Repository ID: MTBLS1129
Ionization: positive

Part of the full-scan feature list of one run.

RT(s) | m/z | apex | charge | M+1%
95 | 239.962 | 3.6e3 | - | -
95 | 137.970 | 3.2e3 | - | -
95 | 231.904 | 5.2e3 | - | -
96 | 129.978 | 4.0e3 | - | -
96 | 332.191 | 3.9e3 | - | -
98 | 195.960 | 4.2e3 | - | -
98 | 241.979 | 3.4e3 | - | -
98 | 307.907 | 3.3e3 | - | -
98 | 272.933 | 5.5e3 | - | -
98 | 146.975 | 3.2e3 | - | -
99 | 218.974 | 4.3e3 | - | -
99 | 357.076 | 4.0e3 | - | -
99 | 231.907 | 4.8e3 | - | -
100 | 195.964 | 4.4e3 | - | -
100 | 325.915 | 3.5e3 | - | -
100 | 216.086 | 3.1e3 | - | -
101 | 220.169 | 3.2e3 | - | -
101 | 159.969 | 1.1e4 | - | -
101 | 289.927 | 4.1e3 | - | -
102 | 236.995 | 3.9e3 | - | -
102 | 255.942 | 8.4e3 | - | -
102 | 241.979 | 3.6e3 | - | -
103 | 145.001 | 3.7e3 | - | -
103 | 79.018 | 7.6e3 | - | -
103 | 274.965 | 3.9e3 | - | -
103 | 203.034 | 9.3e3 | - | -
103 | 185.559 | 4.1e3 | - | -
103 | 130.015 | 3.9e3 | - | -
104 | 220.166 | 3.4e3 | - | -
105 | 290.945 | 9.6e3 | - | -
105 | 255.945 | 8.1e3 | 1 | 21
105 | 162.007 | 4.9e3 | - | -
105 | 195.960 | 4.4e3 | - | -
105 | 160.986 | 1.6e4 | - | -
105 | 118.122 | 1.1e4 | 1 | 8
105 | 273.955 | 1.4e4 | - | -
106 | 220.023 | 7.7e3 | - | -
106 | 257.979 | 7.2e3 | - | -
106 | 257.975 | 7.6e3 | - | -
106 | 262.163 | 3.3e3 | - | -
106 | 134.116 | 1.3e4 | 1 | 8
106 | 187.055 | 6.2e3 | - | -
106 | 272.933 | 5.4e3 | - | -
107 | 255.942 | 9.1e3 | - | -
107 | 293.072 | 3.2e3 | - | -
107 | 239.966 | 4.0e3 | 1 | 27
109 | 413.894 | 6.6e3 | 3 | 62
109 | 414.227 | 4.4e3 | - | -
109 | 145.002 | 3.8e3 | - | -
109 | 310.675 | 7.2e3 | 2 | 23
109 | 310.925 | 4.9e3 | - | -
109 | 126.990 | 4.4e3 | - | -
109 | 185.022 | 7.9e3 | - | -
109 | 177.951 | 6.6e3 | - | -
110 | 417.203 | 1.4e4 | 2 | 39
110 | 177.955 | 7.3e3 | - | -
110 | 246.206 | 4.7e3 | - | -
110 | 359.198 | 3.3e3 | 2 | 42
110 | 241.979 | 3.3e3 | - | -
111 | 218.974 | 4.5e3 | - | -
111 | 239.969 | 3.9e3 | - | -
111 | 279.096 | 7.9e3 | - | -
111 | 370.138 | 6.4e3 | 2 | 39
112 | 505.237 | 1.1e4 | 1 | 23
112 | 328.636 | 1.1e4 | 2 | 25
112 | 219.426 | 5.8e3 | 3 | 31
112 | 618.321 | 4.2e3 | - | -
112 | 280.674 | 7.9e3 | - | -
112 | 320.655 | 6.1e3 | 2 | 37
112 | 272.169 | 3.2e3 | - | -
112 | 355.039 | 8.4e3 | 2 | 24
112 | 136.062 | 7.7e3 | - | -
112 | 327.058 | 5.8e3 | - | -
112 | 542.068 | 5.5e3 | - | -
112 | 405.702 | 4.4e3 | 2 | 48
112 | 653.110 | 3.5e3 | - | -
112 | 630.080 | 3.2e3 | 1 | 30
113 | 112.050 | 6.6e3 | - | -
113 | 268.103 | 3.6e3 | - | -
113 | 152.056 | 1.4e4 | - | -
113 | 354.030 | 8.1e3 | 2 | 25
113 | 669.105 | 5.3e3 | 1 | 29
113 | 247.167 | 4.8e3 | - | -
113 | 124.086 | 4.5e3 | - | -
113 | 479.580 | 6.2e3 | 2 | 43
113 | 272.936 | 4.9e3 | - | -
113 | 322.690 | 3.8e3 | - | -
113 | 498.549 | 3.1e3 | 2 | 58
114 | 254.161 | 5.0e3 | - | -
114 | 738.372 | 4.9e3 | - | -
114 | 358.697 | 4.7e3 | - | -
114 | 391.671 | 3.1e3 | - | -
114 | 716.392 | 5.1e3 | - | -
114 | 431.707 | 5.1e3 | 2 | 39
114 | 486.282 | 3.9e3 | 2 | 45
114 | 302.460 | 1.5e4 | 3 | 37
114 | 267.029 | 1.1e4 | - | -
114 | 453.184 | 1.1e4 | 2 | 47
114 | 445.201 | 7.5e3 | 2 | 45
114 | 456.194 | 7.2e3 | - | -
114 | 527.739 | 4.8e3 | 2 | 67
114 | 867.410 | 4.8e3 | 1 | 37
114 | 654.097 | 4.7e3 | - | -
114 | 516.749 | 3.8e3 | 2 | 51
114 | 391.095 | 3.7e3 | - | -
114 | 351.999 | 3.6e3 | - | -
114 | 369.111 | 1.5e4 | 1 | 16
114 | 102.046 | 1.5e4 | - | -
114 | 91.053 | 1.3e4 | 1 | 9
114 | 119.071 | 1.2e4 | - | -
114 | 333.991 | 9.1e3 | - | -
114 | 93.069 | 8.1e3 | - | -
114 | 204.033 | 7.3e3 | - | -
114 | 302.000 | 7.2e3 | - | -
114 | 188.067 | 7.1e3 | - | -
114 | 77.038 | 6.8e3 | - | -
114 | 234.059 | 6.0e3 | 1 | 24
114 | 243.554 | 4.5e3 | - | -
114 | 453.063 | 4.1e3 | - | -
114 | 272.021 | 4.0e3 | - | -
114 | 117.056 | 3.9e3 | - | -
114 | 572.137 | 3.9e3 | - | -
115 | 315.844 | 1.1e4 | - | -
115 | 473.258 | 6.2e3 | - | -
115 | 210.051 | 4.1e3 | - | -
115 | 328.492 | 3.7e3 | 3 | 51
115 | 365.168 | 3.1e3 | - | -
115 | 659.271 | 4.2e3 | - | -
115 | 491.243 | 3.1e3 | - | -
115 | 327.130 | 4.0e3 | - | -
116 | 316.683 | 1.1e4 | 2 | 39
116 | 614.968 | 7.5e3 | 3 | 148
116 | 425.549 | 5.6e3 | 3 | 56
116 | 471.213 | 3.8e3 | 2 | 29
116 | 470.964 | 3.6e3 | 2 | 64
116 | 320.096 | 8.0e3 | 1 | 17
116 | 372.523 | 3.2e3 | 3 | 85
116 | 417.623 | 3.1e3 | - | -
116 | 434.233 | 4.5e3 | - | -
116 | 443.769 | 3.4e3 | 2 | 46
117 | 533.729 | 8.1e3 | 1 | 14
117 | 500.755 | 6.6e3 | 2 | 55
117 | 257.979 | 6.2e3 | - | -
117 | 522.738 | 6.0e3 | 2 | 46
117 | 462.230 | 4.6e3 | - | -
117 | 417.821 | 4.1e3 | - | -
117 | 346.823 | 3.8e3 | - | -
117 | 325.169 | 7.8e3 | 3 | 58
117 | 319.492 | 4.3e3 | 3 | 53
117 | 347.865 | 3.7e3 | 3 | 39
117 | 341.862 | 3.6e3 | - | -
117 | 240.102 | 1.2e4 | - | -
118 | 177.953 | 6.1e3 | - | -
118 | 262.083 | 5.7e3 | - | -
118 | 231.904 | 4.7e3 | - | -
118 | 274.171 | 4.6e3 | - | -
118 | 301.071 | 3.6e3 | - | -
118 | 395.729 | 3.4e3 | - | -
118 | 232.628 | 3.4e3 | - | -
118 | 403.715 | 1.3e4 | - | -
118 | 353.193 | 5.6e3 | 2 | 51
118 | 404.198 | 1.3e4 | 1 | 20
118 | 348.845 | 1.1e4 | 3 | 48
118 | 269.479 | 1.1e4 | 3 | 45
118 | 488.237 | 5.8e3 | - | -
118 | 404.695 | 4.6e3 | - | -
118 | 227.806 | 3.7e3 | 3 | 37
118 | 423.169 | 3.7e3 | - | -
118 | 414.708 | 3.1e3 | - | -
119 | 350.212 | 1.0e4 | 2 | 43
119 | 341.205 | 7.9e3 | 2 | 36
119 | 236.999 | 4.1e3 | - | -
119 | 305.085 | 3.9e3 | - | -
119 | 509.220 | 9.2e3 | 2 | 45
119 | 408.220 | 7.8e3 | 2 | 41
119 | 487.241 | 5.4e3 | 2 | 49
119 | 430.205 | 4.9e3 | - | -
119 | 512.288 | 4.2e3 | - | -
119 | 328.698 | 3.5e3 | - | -
119 | 288.200 | 3.5e3 | - | -
119 | 512.487 | 6.3e3 | - | -
119 | 629.781 | 5.4e3 | 1 | 22
119 | 512.690 | 4.8e3 | - | -
119 | 520.215 | 3.5e3 | 2 | 55
119 | 427.578 | 3.4e3 | - | -
119 | 446.214 | 3.2e3 | - | -
120 | 427.078 | 5.6e3 | 3 | 114
120 | 320.161 | 5.3e3 | - | -
120 | 495.255 | 7.1e3 | 1 | 23
120 | 309.165 | 4.2e3 | 2 | 38
120 | 220.023 | 3.9e3 | - | -
120 | 236.995 | 3.7e3 | - | -
120 | 397.168 | 3.3e3 | - | -
120 | 291.163 | 9.7e3 | - | -
120 | 305.686 | 9.4e3 | 2 | 38
120 | 364.877 | 1.0e4 | - | -
120 | 414.731 | 7.7e3 | 2 | 46
120 | 436.184 | 4.6e3 | - | -
120 | 469.887 | 4.5e3 | 3 | 68
121 | 381.699 | 1.5e4 | 2 | 36
